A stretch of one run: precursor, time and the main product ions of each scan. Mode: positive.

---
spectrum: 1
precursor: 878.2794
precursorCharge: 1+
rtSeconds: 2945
mz_array: [184.0732,305.9805,355.0699,695.5004,341.0181,146.9820,359.0282,124.9997,104.1071,791.4498,299.0641,461.3193,285.0100]
intensity_array: [100,15,14,11,6,5,5,5,3,3,3,2,2]

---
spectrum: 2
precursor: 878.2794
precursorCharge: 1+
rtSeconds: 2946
mz_array: [355.0620,815.0986,371.0720,445.0787,429.0480,503.0782,281.0161,577.0820,340.9822,819.6160,519.1960,297.0088,266.9590,860.5723]
intensity_array: [100,49,29,29,26,24,23,13,13,10,10,8,7,6]

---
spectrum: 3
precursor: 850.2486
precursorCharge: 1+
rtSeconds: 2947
mz_array: [815.1156,355.0426,371.0670,445.0883,429.0681,503.1234,577.0817,280.9902,832.6482,341.0583,831.5853,519.1843,813.7817,296.9642]
intensity_array: [100,58,21,20,19,16,15,13,9,7,7,7,6,4]

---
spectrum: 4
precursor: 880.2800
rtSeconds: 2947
mz_array: [355.1006,817.2695,357.1002,356.1121,281.0644,505.1284,429.1258,371.1064,816.4874,447.1550,431.1221,445.1609,373.1442,372.1483]
intensity_array: [100,94,86,60,33,33,30,29,29,28,27,26,23,22]

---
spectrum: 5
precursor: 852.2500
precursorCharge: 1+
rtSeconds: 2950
mz_array: [817.1445,355.1254,357.0893,356.1300,447.2458,505.2169,503.2507,579.2681,371.0996,445.2086,372.1168,431.1535,373.1408,429.2243]
intensity_array: [100,18,14,10,9,9,7,7,6,6,5,4,4,4]

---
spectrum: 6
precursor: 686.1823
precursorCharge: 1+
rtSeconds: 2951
mz_array: [355.0699,184.0732,223.0634,299.0618,281.0512,285.0098,225.0429,429.0887,359.0287,341.0176,264.2683,297.0820,266.9997,149.0451]
intensity_array: [100,72,61,58,44,26,22,16,15,11,5,5,4,3]

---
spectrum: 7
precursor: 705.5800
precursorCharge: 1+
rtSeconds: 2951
mz_array: [184.0733,185.0770,186.0777,124.9999]
intensity_array: [100,26,11,6]

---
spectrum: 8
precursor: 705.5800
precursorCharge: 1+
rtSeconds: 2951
mz_array: [184.0198,185.0092,687.6005,185.9993]
intensity_array: [100,31,16,13]

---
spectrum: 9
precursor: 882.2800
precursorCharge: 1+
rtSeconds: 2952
mz_array: [819.1558,357.0211,355.0263,356.0220,358.0060,373.1550,505.0985,359.1219,431.1611,506.1934,447.1249,372.1033,507.0755,283.0612]
intensity_array: [100,96,58,58,34,29,27,21,21,19,19,18,16,15]

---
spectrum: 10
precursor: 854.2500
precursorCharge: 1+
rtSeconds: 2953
mz_array: [819.1305,357.0969,355.0994,356.1440,505.2098,431.1104,447.2898,358.1871,817.5677,373.1059,359.1524,372.2068,581.2195,506.1798]
intensity_array: [100,24,11,8,8,7,6,6,6,6,5,5,5,4]

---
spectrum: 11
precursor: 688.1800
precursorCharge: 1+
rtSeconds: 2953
mz_array: [357.0678,355.0698,223.0635,184.0734,356.0706,281.0514,299.0620,301.0585,283.0480,225.0471,285.0098,431.0875,300.0627,282.0517]
intensity_array: [100,85,84,45,44,44,44,31,29,28,23,22,21,17]

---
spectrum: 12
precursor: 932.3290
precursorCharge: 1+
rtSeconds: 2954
mz_array: [627.6532,286.9122,914.9146,914.2209,703.6309,627.0062,341.3058,730.6108,677.1578,758.9448,790.6323,812.4554,705.4653,621.5482]
intensity_array: [100,23,20,19,17,16,14,8,7,6,6,5,5,5]

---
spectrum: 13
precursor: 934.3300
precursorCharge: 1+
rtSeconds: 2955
mz_array: [629.6556,916.5868,674.5249,876.5096,874.2839,309.1487,875.7172,889.2974,727.5208,628.8483,627.9417,829.8828,788.5333,837.4110]
intensity_array: [100,96,61,22,21,20,19,18,18,16,15,15,14,14]

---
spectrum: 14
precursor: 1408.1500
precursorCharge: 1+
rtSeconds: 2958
mz_array: [704.6078,887.7098,703.6113,705.6073,888.6787,886.6666,718.5906,719.5974,686.6323,717.5939]
intensity_array: [100,70,55,52,51,29,5,3,3,2]

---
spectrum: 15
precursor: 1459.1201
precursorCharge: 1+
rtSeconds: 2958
mz_array: [939.6273,756.5804,703.6112,770.6153,717.6379]
intensity_array: [100,71,52,6,3]

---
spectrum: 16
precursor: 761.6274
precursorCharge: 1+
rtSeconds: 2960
mz_array: [184.0246,743.7207,620.6442,702.5844,185.0117,576.5070,718.5577,744.5736,506.1533,281.0905,719.5420,703.8065,701.4648,186.0864]
intensity_array: [100,16,15,14,14,11,7,5,5,4,4,4,4,3]

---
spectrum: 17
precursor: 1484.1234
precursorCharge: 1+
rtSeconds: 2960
mz_array: [965.6639,782.6287,703.6046,964.7325,781.6331,704.6071,963.7556,780.6097,796.6949,705.5947,685.6250,966.6781]
intensity_array: [100,76,47,19,17,9,9,8,7,6,2,2]

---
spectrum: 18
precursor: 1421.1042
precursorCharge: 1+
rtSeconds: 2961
mz_array: [902.6938,901.6835,719.6067,718.6279,703.6544,704.6377,733.6877,732.5663,717.7463,886.7489,887.8715]
intensity_array: [100,77,68,59,56,49,7,6,5,3,2]

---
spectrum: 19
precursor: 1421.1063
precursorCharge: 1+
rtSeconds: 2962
mz_array: [901.6050,718.5610,703.6111,732.6665,717.6027,886.6846,685.6857,719.2393]
intensity_array: [100,75,61,8,5,3,3,2]

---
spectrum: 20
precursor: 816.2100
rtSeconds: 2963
mz_array: [631.6916,674.6368,184.0441,630.6293,355.2242,675.5651,798.7189,797.7609,758.6304,756.6420,429.1202,356.1594,757.6388,504.1670]
intensity_array: [100,71,64,59,59,56,49,40,18,18,18,17,14,13]

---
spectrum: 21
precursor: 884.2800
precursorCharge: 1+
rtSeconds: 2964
mz_array: [821.1802,357.0932,358.0517,866.6859,699.5771,359.1111,184.0974,356.0951,373.1822,433.2264,865.7388,507.1011,449.1994,627.5699]
intensity_array: [100,66,65,62,53,45,44,39,28,28,25,25,24,24]

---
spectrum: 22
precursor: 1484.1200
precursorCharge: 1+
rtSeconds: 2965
mz_array: [964.6693,963.6588,781.6115,780.6035,703.5849,704.5919,795.6456,794.5803,718.5894]
intensity_array: [100,76,75,68,43,34,7,6,3]

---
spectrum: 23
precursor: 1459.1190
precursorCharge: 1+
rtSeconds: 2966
mz_array: [940.7057,757.6165,941.6887,758.5983,704.6508,939.6880,756.6005,703.6382,705.6927,771.7072,730.6215,731.6635,772.6493,770.9028]
intensity_array: [100,87,74,60,49,39,33,33,32,9,6,5,4,4]

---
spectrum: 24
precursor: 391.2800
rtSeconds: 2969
mz_array: [279.0812,148.9311,113.0477,166.9470,261.0888,373.2888,374.3032,278.1936,355.3232,233.1227]
intensity_array: [100,91,31,24,20,16,4,2,2,2]

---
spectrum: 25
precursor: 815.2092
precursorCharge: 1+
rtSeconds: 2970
mz_array: [673.5597,629.5649,674.5625,184.0266,796.6722,630.5708,797.6875,755.5067,628.5905,756.5403,627.5800,206.9876,608.6012,754.5349]
intensity_array: [100,80,68,40,32,22,22,18,15,9,7,7,5,5]

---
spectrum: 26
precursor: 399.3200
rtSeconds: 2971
mz_array: [381.2887,299.1424,271.1985,255.1375,363.3166,399.3252,273.1910,199.0616,382.2256,353.2591,325.2810,253.1779,269.2286,307.3019]
intensity_array: [100,60,34,25,21,15,8,8,8,6,6,5,5,5]

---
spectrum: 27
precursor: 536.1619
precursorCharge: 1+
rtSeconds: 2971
mz_array: [299.0618,281.0512,149.0449,415.0366,184.0731,344.9762,359.0285,221.0842,167.0554,341.0179,223.0635,264.2686,326.9655,226.0835]
intensity_array: [100,78,59,39,29,25,16,12,12,10,9,7,7,7]

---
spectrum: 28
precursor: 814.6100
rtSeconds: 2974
mz_array: [629.6031,756.6161,673.5326,796.6903,184.0771,628.7592,627.6362,755.6610,797.7482,630.5574,631.3490,207.0589,778.6298]
intensity_array: [100,74,65,20,16,15,8,8,3,3,3,3,2]

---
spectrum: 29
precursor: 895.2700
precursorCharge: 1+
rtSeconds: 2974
mz_array: [835.6598,877.7549,876.7773,860.0220,603.7734,593.6914,594.7966,804.7665,579.3186,371.2092,445.3784,703.7351,834.6017,833.8811]
intensity_array: [100,75,69,51,42,41,34,32,31,31,29,28,27,26]

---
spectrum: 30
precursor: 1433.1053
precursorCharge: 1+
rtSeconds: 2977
mz_array: [913.6412,730.6001,703.6087,744.6587,1081.6786,914.3118,717.6381,1173.1901,833.7593,854.6390,704.3120,1374.1749,886.7980]
intensity_array: [100,77,57,8,5,4,4,3,3,2,2,2,2]

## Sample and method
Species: Mus musculus
Acquired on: LTQ Orbitrap Velos
Study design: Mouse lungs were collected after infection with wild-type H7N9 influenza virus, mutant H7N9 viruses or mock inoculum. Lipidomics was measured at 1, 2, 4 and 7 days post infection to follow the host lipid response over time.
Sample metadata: material: lung; time: 7 days; method: lipidomics LC-MS/MS positive mode, LTQ Orbitrap Velos
Project: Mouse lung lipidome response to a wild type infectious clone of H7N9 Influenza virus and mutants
